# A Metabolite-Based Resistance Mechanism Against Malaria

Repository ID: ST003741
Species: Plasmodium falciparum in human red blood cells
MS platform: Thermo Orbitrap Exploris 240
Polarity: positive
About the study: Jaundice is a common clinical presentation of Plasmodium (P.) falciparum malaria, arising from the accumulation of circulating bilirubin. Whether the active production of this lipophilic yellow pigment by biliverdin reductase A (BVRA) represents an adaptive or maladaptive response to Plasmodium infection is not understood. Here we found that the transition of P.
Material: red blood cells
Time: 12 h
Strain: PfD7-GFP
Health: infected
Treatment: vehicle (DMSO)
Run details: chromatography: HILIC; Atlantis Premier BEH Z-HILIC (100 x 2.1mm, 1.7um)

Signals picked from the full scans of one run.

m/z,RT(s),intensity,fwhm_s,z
83.0601,786,2.1e5,398,-
841.6672,786,2.0e5,8,-
213.0745,786,1.4e5,9,-
847.0011,786,1.1e5,5,-
621.3183,786,1.0e5,5,-
852.4726,786,8.8e4,23,-
840.4439,786,8.7e4,22,-
292.1974,786,8.4e4,6,-
891.7632,786,8.2e4,7,-
896.2897,786,7.4e4,13,-
796.3670,786,7.0e4,7,-
424.3626,786,6.5e4,135,-
295.0773,787,2.7e5,12,-
375.2232,787,1.8e5,6,-
757.2004,787,1.7e5,14,-
852.3051,787,1.6e5,12,-
112.0867,787,1.2e5,9,-
889.9380,787,8.3e4,15,-
888.1745,787,8.0e4,12,-
779.3343,787,8.0e4,5,-
838.0541,787,7.6e4,11,-
188.1153,787,6.7e4,6,-
127.0976,788,1.4e5,9,-
144.0653,788,6.1e4,238,-
896.4691,789,9.5e4,8,-
190.9569,790,1.1e5,16,-
188.9573,790,1.1e5,15,-
393.3384,790,6.7e4,23,-
373.9107,792,9.1e4,14,-
164.0080,793,8.8e4,12,-
332.8842,793,8.3e4,14,-
273.1382,793,6.5e4,46,-
430.8610,794,1.8e5,13,-
249.0713,794,1.5e5,9,-
248.0873,795,8.6e4,10,-
430.2288,795,7.0e4,7,-
308.0636,795,2.2e5,6,-
337.0507,796,2.1e5,24,1
375.3210,796,1.5e5,16,-
218.9838,796,1.0e5,44,-
